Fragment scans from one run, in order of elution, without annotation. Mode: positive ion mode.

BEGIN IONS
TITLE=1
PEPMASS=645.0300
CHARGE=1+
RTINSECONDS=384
359.1378 4
457.2365 4
475.0925 7
476.3331 4
531.1016 50
532.0778 9
551.8218 5
583.0335 5
585.0648 10
587.6291 8
600.4397 8
601.2964 11
604.0142 10
608.6627 6
609.7313 8
610.5029 5
612.3608 4
614.5889 4
615.3849 7
616.4418 4
623.4189 7
626.3853 15
627.3565 47
628.0480 100
628.7465 20
634.1725 6
635.7468 8
636.7511 8
END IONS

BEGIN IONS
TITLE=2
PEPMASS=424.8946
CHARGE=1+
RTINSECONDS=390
158.9429 100
291.0900 2
307.2099 2
310.1595 3
311.1095 6
330.8737 9
349.0172 2
350.2012 2
351.1648 2
363.1885 2
364.8122 4
379.1614 3
380.2889 2
381.1898 2
383.1432 2
383.9677 8
388.1452 3
389.2019 4
394.2216 2
395.2347 4
396.2265 2
397.2627 3
406.1859 33
407.1562 41
408.1325 6
413.2610 1
415.5061 4
416.1914 5
END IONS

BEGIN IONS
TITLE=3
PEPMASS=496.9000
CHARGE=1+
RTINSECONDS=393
184.1062 1
285.2808 1
379.0954 1
382.0838 1
383.0407 9
402.8906 1
436.8950 4
441.1947 2
453.1232 1
455.8646 100
460.1229 2
461.1275 3
466.4634 1
467.2283 2
473.9774 17
478.2245 13
479.2000 23
479.9084 30
488.0648 5
END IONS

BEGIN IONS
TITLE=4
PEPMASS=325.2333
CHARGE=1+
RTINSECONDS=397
151.0242 2
165.0230 7
209.0473 10
211.0799 34
230.8770 3
233.1225 3
249.1417 1
251.0884 1
255.0857 100
255.8738 2
265.1620 1
269.0382 2
279.1618 6
284.0153 1
289.2106 1
290.1956 2
297.0700 1
307.1100 18
308.0965 2
END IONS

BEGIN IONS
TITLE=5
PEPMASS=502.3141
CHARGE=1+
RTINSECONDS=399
361.2519 26
388.0429 11
389.0579 5
407.9809 6
409.1723 4
415.2751 9
428.3123 2
441.4221 3
442.2014 6
443.0110 5
458.2608 6
459.3234 8
460.2112 9
460.8994 40
461.8536 30
466.2216 5
467.2412 7
472.2672 7
474.4384 3
478.8876 9
479.9148 7
481.0616 2
483.5513 3
484.2718 52
485.2833 100
486.1177 9
493.5862 23
494.3819 5
END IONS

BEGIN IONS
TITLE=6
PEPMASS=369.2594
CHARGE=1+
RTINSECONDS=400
165.0779 24
195.0802 23
209.1004 25
241.1018 6
247.1765 8
255.1339 96
256.1357 2
269.1227 2
271.1699 2
275.1203 5
277.1479 7
279.1360 3
280.2153 2
281.0392 4
291.2155 2
299.1767 100
309.1919 3
313.2281 2
323.2066 6
325.1927 2
327.0825 8
328.0795 2
333.1999 4
337.2433 3
341.3352 2
351.1933 35
352.1590 7
360.4075 2
END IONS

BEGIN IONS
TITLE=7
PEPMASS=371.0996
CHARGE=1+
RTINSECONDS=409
91.0570 13
139.0721 5
149.0439 6
151.0721 12
163.0722 6
165.0876 100
166.0799 7
166.0918 45
195.0979 23
196.1026 10
209.1135 8
210.1158 4
221.1496 10
231.1362 4
233.1497 17
245.1499 5
247.1663 6
248.1711 5
255.1562 11
256.1591 23
268.2622 5
268.9770 9
281.0516 4
285.0082 72
301.1161 19
328.0780 4
353.1737 6
371.1014 9
END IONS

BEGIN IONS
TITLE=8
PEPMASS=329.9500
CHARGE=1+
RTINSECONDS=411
96.9948 19
97.1008 4
98.9838 3
102.0549 3
116.0698 6
118.9711 6
133.0309 3
136.0626 3
144.9945 3
147.0473 5
149.0621 10
163.0709 6
175.0783 6
190.0500 100
212.0315 10
228.0180 7
255.1336 6
269.9794 5
270.9741 3
294.9917 6
299.0681 6
311.1223 4
311.1633 10
311.2351 6
312.0162 6
312.2145 3
320.1698 18
320.6700 5
END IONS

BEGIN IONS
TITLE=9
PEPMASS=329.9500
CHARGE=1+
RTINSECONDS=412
163.1076 2
211.1350 3
211.9975 10
215.0954 3
225.2500 3
252.0077 3
253.0202 3
253.9734 7
269.1590 4
273.2911 2
283.1636 5
284.1736 3
285.1437 3
287.1242 2
288.1176 3
288.9593 18
293.1906 4
294.1714 3
295.1548 4
299.0773 3
301.2712 3
302.0992 3
306.9651 3
311.2032 46
312.1212 59
313.1251 100
320.2112 13
321.0887 6
END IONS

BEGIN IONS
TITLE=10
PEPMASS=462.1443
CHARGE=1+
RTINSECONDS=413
300.3117 3
327.2525 5
348.1153 5
362.1988 2
367.9351 9
375.3931 2
382.2994 2
394.4397 2
397.1049 3
399.2324 2
402.2052 4
402.9879 4
404.8649 14
414.2100 2
416.1776 3
417.2681 4
418.1635 4
420.9407 17
426.3213 6
427.1520 29
431.2495 3
432.2595 8
438.8690 3
444.1801 85
445.0980 100
445.8844 5
453.0716 18
453.7898 13
END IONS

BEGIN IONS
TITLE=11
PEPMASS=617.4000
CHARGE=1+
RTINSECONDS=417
148.8879 1
181.1479 1
218.2648 1
282.9273 2
298.2888 1
394.3083 44
395.3105 17
396.3147 37
412.3184 62
413.3220 26
414.3248 49
420.1910 2
430.3288 54
431.3322 18
432.3351 46
448.3395 59
449.3420 23
450.3456 59
495.3256 1
561.3705 5
563.3712 99
579.3779 5
581.3817 100
597.3992 2
599.3921 78
617.4006 50
END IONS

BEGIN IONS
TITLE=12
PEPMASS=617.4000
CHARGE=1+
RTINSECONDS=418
412.3379 1
414.3400 1
430.3574 4
431.3378 2
432.3544 3
448.3750 8
449.3495 6
450.3479 8
562.4177 1
563.4136 11
579.4008 1
580.4634 5
581.3957 34
582.0288 2
597.4715 2
598.4709 20
599.4028 100
600.0424 6
END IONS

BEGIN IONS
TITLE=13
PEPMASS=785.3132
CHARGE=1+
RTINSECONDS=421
184.0725 5
215.0667 2
281.0450 19
283.0605 7
297.0749 5
299.0541 4
309.0399 16
323.0571 3
337.0707 49
448.3407 3
500.2288 5
502.2443 4
545.2858 3
547.3005 6
605.2491 3
607.2645 2
621.2838 3
623.2995 3
625.2731 3
639.2924 4
641.3075 7
649.2769 9
651.2930 31
653.3168 2
654.2795 4
667.2884 43
669.3036 100
671.3231 6
END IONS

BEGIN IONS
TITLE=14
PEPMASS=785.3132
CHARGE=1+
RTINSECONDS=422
448.3424 1
559.8577 2
651.3074 10
669.3159 90
670.2924 3
671.3083 100
672.1766 2
762.6805 2
767.4830 5
768.3809 1
769.5976 1
776.2675 1
END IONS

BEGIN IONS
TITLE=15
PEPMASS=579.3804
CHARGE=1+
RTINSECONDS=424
158.9088 2
301.1041 1
394.2908 16
412.3158 64
475.1788 2
561.3543 100
562.2838 3
570.5693 1
END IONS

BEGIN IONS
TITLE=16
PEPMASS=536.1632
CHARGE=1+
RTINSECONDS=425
91.0570 2
149.0442 43
167.0546 15
221.0833 9
223.0624 10
225.0418 4
239.0937 5
281.0498 63
283.0302 2
297.0820 1
299.0603 100
326.9643 3
341.0160 8
344.9746 24
355.0674 2
359.0268 16
395.8553 2
415.0343 36
460.9482 3
518.0396 1
520.9151 13
END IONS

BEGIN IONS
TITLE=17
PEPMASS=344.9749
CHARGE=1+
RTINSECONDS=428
173.0855 1
187.0608 1
226.2474 3
241.2299 1
250.9235 2
256.2234 2
271.1192 3
281.1782 1
283.2002 2
285.1028 6
288.3528 3
289.1964 4
298.1987 2
299.1748 5
300.1761 1
301.1305 3
303.1493 1
304.1185 2
308.2824 1
309.2203 8
310.2038 2
313.0208 3
315.0995 4
316.9373 2
326.1212 21
327.1300 100
328.1560 17
328.9657 11
END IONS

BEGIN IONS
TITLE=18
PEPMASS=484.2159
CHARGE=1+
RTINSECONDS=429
129.0650 4
287.2236 1
370.0476 3
371.0738 1
390.0929 1
391.0027 1
395.2168 2
408.1966 1
412.2128 1
413.1571 1
423.3530 2
424.2538 3
438.1424 1
439.2780 2
440.1273 4
441.3362 3
442.7972 14
443.8325 3
448.1761 6
449.2908 6
453.9941 5
460.8707 3
466.0936 45
467.1617 100
467.7896 6
468.9357 2
475.0432 9
475.9609 2
END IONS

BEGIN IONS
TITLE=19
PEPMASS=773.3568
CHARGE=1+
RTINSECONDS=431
184.0725 1
190.0499 19
515.3793 17
637.3829 100
END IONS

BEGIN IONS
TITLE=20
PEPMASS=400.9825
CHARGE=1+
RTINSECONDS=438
195.0805 14
213.0977 9
227.1812 10
281.1820 40
282.2929 5
283.3247 5
287.0906 11
299.2156 5
300.1780 14
301.1777 6
311.3243 5
327.0477 8
329.2213 5
331.1908 8
341.1268 7
345.2372 6
355.2797 14
357.1094 10
360.0981 6
365.2939 14
371.1195 28
373.2432 8
382.2513 14
383.2130 100
384.1554 18
386.0284 22
391.9726 10
392.8593 6
END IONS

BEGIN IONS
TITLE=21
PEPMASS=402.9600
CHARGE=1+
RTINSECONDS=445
270.3002 4
271.2032 3
283.2208 30
284.2830 8
286.8041 4
289.0637 7
309.0701 10
327.0880 9
341.2654 4
343.2311 7
345.9040 21
347.0428 9
356.2141 5
357.1946 15
359.2819 8
362.0591 5
367.2480 12
368.2386 4
371.2812 4
372.2283 6
373.1071 9
384.1483 20
385.1825 100
386.1078 33
386.9563 9
388.0155 25
394.0205 12
394.7908 5
END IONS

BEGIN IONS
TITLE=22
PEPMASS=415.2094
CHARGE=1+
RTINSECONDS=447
91.0595 3
97.0900 1
117.0716 1
119.0563 100
126.9898 7
133.0069 6
144.9672 1
151.0280 2
217.1472 1
247.0455 3
259.1245 2
277.0851 7
279.1430 4
295.0851 25
327.0533 2
369.2301 1
396.4003 2
397.2392 14
398.2163 3
406.2887 3
END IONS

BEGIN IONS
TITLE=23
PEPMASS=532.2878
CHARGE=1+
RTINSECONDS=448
396.9431 6
417.9815 12
419.0236 6
438.2975 6
445.1945 15
446.4394 18
447.4817 6
459.4305 7
471.3531 9
472.2704 13
473.1754 6
475.3347 6
487.3841 7
488.4438 11
490.8863 8
491.8268 7
495.9309 6
497.2977 23
501.2757 18
502.3363 35
504.2644 14
510.0919 7
513.4292 17
514.3644 100
515.2252 88
516.1521 11
523.3318 55
524.3886 12
END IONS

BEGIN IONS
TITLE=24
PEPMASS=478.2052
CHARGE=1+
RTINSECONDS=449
110.0589 7
133.0641 21
146.1454 6
149.0589 6
180.0865 9
207.0971 7
266.8884 81
284.8988 93
302.9080 25
303.9838 9
320.7678 7
321.3407 7
358.1471 31
360.8756 16
362.9153 6
369.0851 8
378.8850 67
388.1563 27
396.8998 12
400.9828 79
402.9596 21
404.9411 15
418.9935 100
428.3115 7
442.0482 12
446.3250 22
459.3471 7
460.0544 22
END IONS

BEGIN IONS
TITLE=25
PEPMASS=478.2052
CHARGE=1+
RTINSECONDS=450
119.0715 4
293.0499 4
337.2673 4
341.3527 3
344.1793 5
364.0747 8
384.0401 6
387.1561 4
395.9432 4
401.1910 4
418.2993 7
422.1635 5
425.2672 5
434.2163 4
436.8279 93
437.7860 4
442.2960 7
443.1759 25
446.4185 7
447.2539 7
448.1758 19
454.9110 17
455.7584 5
460.1134 100
461.1966 66
462.0045 14
469.0132 13
470.1058 4
END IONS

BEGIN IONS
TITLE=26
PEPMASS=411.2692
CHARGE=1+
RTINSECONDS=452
132.9704 9
184.9713 6
261.1990 4
263.1588 4
265.0675 14
267.2315 4
297.0150 9
307.1956 4
317.0802 7
329.0582 4
335.2616 4
351.1676 6
355.1663 11
365.2101 64
367.3678 10
368.1487 5
369.1670 15
370.0581 8
375.2208 11
376.2014 4
381.3364 4
383.2768 7
393.1720 100
394.1738 29
395.0258 4
401.8028 12
403.0331 11
411.2673 56
END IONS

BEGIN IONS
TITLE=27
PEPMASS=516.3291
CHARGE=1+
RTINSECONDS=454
102.1274 100
171.9804 6
188.1879 6
189.9570 7
193.0509 7
283.0840 6
287.0123 7
375.8937 12
380.8789 8
399.8561 13
400.1846 7
400.8491 16
417.4916 7
423.0799 7
426.2325 13
494.8339 14
END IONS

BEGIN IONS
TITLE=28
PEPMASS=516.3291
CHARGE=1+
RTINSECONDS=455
375.2098 5
402.1444 8
443.0952 4
453.5439 7
455.2909 8
456.0652 14
457.2268 6
459.1864 7
460.3308 12
461.1094 5
463.1825 6
466.1058 4
470.2959 5
471.3803 7
473.4916 9
474.2012 8
474.9115 53
475.9317 27
480.2370 4
481.2419 20
486.3165 12
492.9270 9
494.4935 5
498.2518 75
499.2192 100
499.9113 11
507.1192 16
507.8187 13
END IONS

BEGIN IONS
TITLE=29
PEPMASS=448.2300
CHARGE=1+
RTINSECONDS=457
310.9005 3
314.1951 5
334.2324 5
335.1263 5
355.1995 3
366.1375 3
375.1871 3
388.2447 3
390.4763 4
395.2946 3
400.3033 6
402.2687 5
404.3356 4
405.3184 2
407.0260 10
412.2687 12
413.2416 12
417.3666 5
418.2090 5
419.2655 4
420.3071 3
429.1811 5
430.2737 100
431.2251 87
432.1065 35
437.1918 4
439.0124 13
439.9083 3
END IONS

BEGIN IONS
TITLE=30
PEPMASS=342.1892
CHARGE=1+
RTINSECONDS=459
223.1367 2
239.1726 2
241.1164 1
249.0053 2
252.2424 1
253.2031 2
257.2027 1
267.2175 1
269.0575 2
280.2914 2
281.1450 100
282.1576 4
285.2937 1
286.2384 2
296.2389 3
297.1910 1
298.1817 1
301.1107 1
306.1767 2
307.1675 5
313.1526 2
314.1700 2
323.1538 2
324.1527 38
325.1360 20
325.9879 1
326.9557 6
333.9217 1
END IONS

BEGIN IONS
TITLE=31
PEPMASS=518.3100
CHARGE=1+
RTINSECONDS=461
405.0464 9
424.1164 6
427.2776 5
431.2128 23
439.1069 5
442.2539 12
445.2100 24
446.7451 5
457.5242 6
458.2720 7
459.2117 8
460.6905 5
462.2134 11
471.3658 7
474.3023 10
475.2504 5
476.2437 9
476.9220 17
477.9164 46
483.2253 36
487.1771 5
488.4041 16
495.8579 12
500.1931 80
501.2064 100
502.0326 9
507.1514 20
509.5166 33
END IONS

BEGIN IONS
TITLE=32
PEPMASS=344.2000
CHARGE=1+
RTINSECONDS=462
185.1399 2
213.1897 5
230.0486 1
239.2388 1
241.0932 12
254.2254 2
260.0855 1
267.1852 1
270.3042 2
271.1823 2
281.1636 2
283.2852 5
284.2014 2
288.2818 7
298.2690 4
299.2292 1
303.0736 2
308.2890 2
309.1574 9
313.9767 3
316.1720 2
326.0891 69
327.1211 100
328.0485 12
328.9637 1
335.2857 1
END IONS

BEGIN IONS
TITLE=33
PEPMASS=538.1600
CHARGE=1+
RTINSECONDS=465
280.9727 8
281.9962 4
282.9977 10
339.3730 2
424.0989 2
433.2048 3
460.8504 2
477.8991 8
479.1727 2
493.2658 3
494.2108 2
495.2029 2
496.1443 3
496.8774 10
497.8953 2
502.1506 2
503.2732 5
504.3040 2
505.1259 32
508.3550 2
514.9154 2
519.4697 15
520.1456 56
521.1270 100
522.0146 8
522.9726 5
528.9310 7
530.0181 5
END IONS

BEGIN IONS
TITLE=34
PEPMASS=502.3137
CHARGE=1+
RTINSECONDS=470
106.1378 22
121.0277 57
123.1139 20
133.0645 96
133.0850 47
134.0674 35
156.9973 21
158.9631 67
164.7979 21
165.0884 32
189.0671 21
283.3387 21
353.4355 19
361.2744 36
395.0667 48
408.0998 54
409.1126 87
438.1950 86
459.2474 31
485.1190 100
485.4097 23
487.8920 25
502.3109 77
END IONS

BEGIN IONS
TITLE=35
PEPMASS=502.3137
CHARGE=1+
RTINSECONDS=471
352.1272 4
361.3325 38
388.1452 3
404.2114 3
408.0027 6
409.0750 13
415.2587 11
426.2524 5
432.3272 4
439.2391 7
442.2950 4
443.1592 8
445.0811 4
458.1430 12
459.3029 8
460.9342 9
461.8339 6
466.4041 5
467.2134 7
471.9344 13
472.9410 5
479.9427 4
484.2125 75
485.2354 100
485.9824 5
493.1443 9
493.9806 12
497.3363 4
END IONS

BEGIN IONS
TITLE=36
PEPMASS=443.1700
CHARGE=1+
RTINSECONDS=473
111.0821 5
119.0484 50
129.0468 4
130.9787 5
132.9872 18
135.0435 3
149.0063 5
158.9268 20
163.0365 5
251.1580 7
263.1018 3
279.0584 28
291.0569 14
293.0512 34
295.0833 5
297.1529 12
309.0554 60
321.1527 5
323.0992 5
329.0922 3
348.9766 3
383.1899 11
397.1818 12
402.0074 10
407.1575 5
413.2006 36
425.1257 100
426.1656 13
END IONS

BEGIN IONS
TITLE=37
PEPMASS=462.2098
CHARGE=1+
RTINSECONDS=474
120.1038 2
268.3153 1
298.0952 2
312.1663 1
326.1489 2
368.0754 2
380.0855 8
382.0980 1
402.0612 3
403.0466 2
404.0440 2
406.1931 1
413.2297 3
416.3094 3
417.3557 1
418.2266 2
420.3172 2
421.0340 3
426.5027 3
427.1992 7
431.2949 12
432.2171 2
434.3979 3
444.1590 40
445.1567 100
453.1475 10
453.9005 4
456.0368 1
END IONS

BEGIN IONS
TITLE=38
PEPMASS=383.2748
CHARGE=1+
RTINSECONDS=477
165.0190 29
209.0275 26
247.1030 14
255.0745 2
269.1087 100
270.2026 2
279.1304 2
291.2222 3
293.2133 2
313.1215 54
337.2805 6
339.1525 1
347.1830 1
355.0621 1
365.1574 11
366.1361 3
END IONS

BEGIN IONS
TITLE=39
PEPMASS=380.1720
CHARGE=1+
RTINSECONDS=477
107.9664 19
133.9518 5
138.8601 4
149.1443 5
180.9775 6
209.1125 5
213.8476 5
229.0544 6
233.1520 7
242.9528 14
255.0265 10
257.1749 5
265.1751 32
299.0152 100
300.9973 7
309.2016 35
362.1331 8
363.1665 5
END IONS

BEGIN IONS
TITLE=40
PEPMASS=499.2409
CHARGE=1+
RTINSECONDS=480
190.9850 12
209.1073 11
291.0833 11
351.0894 7
385.2442 7
401.2786 7
405.0667 5
413.2412 8
431.1837 100
437.2684 5
439.2242 7
442.2334 6
443.3273 19
453.2797 12
455.2782 10
456.3032 6
457.3365 5
457.9557 8
463.1212 12
464.3337 11
469.3531 12
471.0731 5
479.9430 6
481.1884 87
482.1595 46
487.8224 7
490.0656 8
491.0198 14
END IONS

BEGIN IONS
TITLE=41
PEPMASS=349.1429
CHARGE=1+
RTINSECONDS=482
105.0695 6
121.0280 23
135.0438 11
158.9629 3
163.0381 4
175.0718 8
178.7957 3
213.0546 9
227.0680 9
233.1495 4
234.0852 100
234.9056 3
235.0936 7
245.1496 3
255.0632 9
273.1418 6
279.1553 8
279.1924 9
303.0630 3
303.0998 6
303.2276 4
305.1181 5
306.2216 3
319.1868 3
328.8835 4
330.2979 7
331.0965 9
331.2204 4
END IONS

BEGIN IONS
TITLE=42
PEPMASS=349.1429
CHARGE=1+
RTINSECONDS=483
227.0455 9
233.0666 5
234.1136 14
235.1427 6
247.1209 8
249.0787 6
251.2371 7
255.0697 8
259.0763 4
269.1715 4
273.2197 5
275.1455 7
277.0394 5
279.2026 8
287.2419 5
288.9481 37
293.1428 8
303.1441 14
305.1406 6
307.1346 11
308.0609 5
313.1932 8
317.2878 5
319.1874 14
321.2586 7
331.1630 100
332.2468 15
339.9474 4
END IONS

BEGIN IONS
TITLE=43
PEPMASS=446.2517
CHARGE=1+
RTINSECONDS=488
119.0187 10
151.0330 6
174.8570 10
221.1077 5
233.0735 5
279.0746 5
289.1804 5
307.1369 5
313.0070 10
327.2625 6
333.0528 5
343.0791 6
387.1483 7
391.1867 7
401.2284 21
403.2151 9
404.1889 4
411.3286 6
412.1967 9
415.1894 6
417.1106 15
419.1662 7
429.1243 93
430.1895 38
431.0712 100
432.0074 6
437.8700 5
438.7117 6
END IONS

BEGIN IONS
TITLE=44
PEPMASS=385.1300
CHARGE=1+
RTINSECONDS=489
165.0875 100
166.0801 9
166.0919 45
181.1190 4
182.1233 2
202.9611 32
209.1136 12
210.1177 11
220.9715 70
247.1659 4
248.1687 9
263.0443 6
269.1708 24
270.1742 35
271.1751 4
303.0493 2
313.1971 1
314.1989 4
338.2353 4
END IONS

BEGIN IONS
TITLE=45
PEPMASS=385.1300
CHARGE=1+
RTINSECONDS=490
165.0282 3
166.1316 2
209.0271 2
210.0403 2
220.9189 10
248.1426 1
269.1143 6
270.1277 11
271.1237 1
285.1132 1
303.0143 100
313.1434 3
314.1558 6
315.1451 1
367.1709 5
368.1697 1
END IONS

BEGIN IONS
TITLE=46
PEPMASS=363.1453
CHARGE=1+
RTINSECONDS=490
121.0284 5
149.0221 9
151.0719 20
170.0375 3
197.0562 4
213.0538 5
233.1504 14
247.1371 3
249.1451 8
251.0454 100
263.1589 3
281.1696 7
293.0813 5
293.1688 10
307.1077 77
317.2073 8
319.1302 4
319.8692 3
326.9625 9
344.9745 57
345.1422 9
END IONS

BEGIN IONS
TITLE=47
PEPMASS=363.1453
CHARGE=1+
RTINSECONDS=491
99.1186 6
149.0405 5
195.1994 4
199.0539 3
247.1638 24
249.0751 5
251.0684 6
253.2688 2
257.2318 4
265.1715 4
269.0938 5
275.1162 3
281.0695 4
291.2825 4
293.1884 11
303.1597 6
307.0993 91
317.2591 8
319.0070 4
327.0969 30
328.8970 7
331.3549 3
333.1966 3
335.1655 5
340.8634 3
345.1369 100
346.0732 20
347.0801 3
END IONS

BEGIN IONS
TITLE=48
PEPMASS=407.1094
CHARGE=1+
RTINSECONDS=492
198.9640 26
242.9536 61
281.0420 7
325.0315 100
407.1097 64
END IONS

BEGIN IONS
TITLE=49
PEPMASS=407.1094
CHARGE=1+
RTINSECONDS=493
156.9914 2
242.9747 6
249.2154 2
255.2439 2
261.1465 5
271.1526 2
273.0224 3
293.0454 3
309.2031 4
313.2226 3
325.0331 100
326.0200 4
337.2869 3
345.2362 2
347.2636 3
351.2407 3
354.2955 2
361.2005 7
363.1770 4
365.1344 3
366.0995 2
371.2559 7
375.1766 3
378.8686 5
384.0433 2
389.2333 49
390.1654 14
398.4561 12
END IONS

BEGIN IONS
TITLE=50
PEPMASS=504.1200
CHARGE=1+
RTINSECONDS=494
108.0440 6
121.0279 1
237.0640 1
265.0606 1
266.0427 1
395.0644 4
409.1104 1
411.0580 1
485.1226 4
486.1057 5
504.1166 100
END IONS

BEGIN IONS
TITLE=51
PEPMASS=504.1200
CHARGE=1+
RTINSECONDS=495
385.2212 3
411.1334 1
422.0540 2
427.2864 1
431.2263 5
441.3169 1
443.2530 2
444.2071 1
445.2316 1
447.3345 3
448.2533 2
459.3590 1
460.2560 1
461.5370 1
462.7274 2
468.2722 2
469.2840 6
473.3886 1
474.2928 2
476.4036 1
485.3027 4
486.2513 14
487.2243 100
495.0070 3
495.9194 3
END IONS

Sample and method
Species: Homo sapiens
Mass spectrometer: LTQ Orbitrap Velos
Preparation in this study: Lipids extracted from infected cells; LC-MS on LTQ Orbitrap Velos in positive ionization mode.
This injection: treatment: icSARS-CoV delta ORF6 mutant infection; dose: MOI 5; method: lipidomics, positive ionization, LTQ Orbitrap Velos; material: cells; time: 36 h post-infection; strain: 2B4
Project: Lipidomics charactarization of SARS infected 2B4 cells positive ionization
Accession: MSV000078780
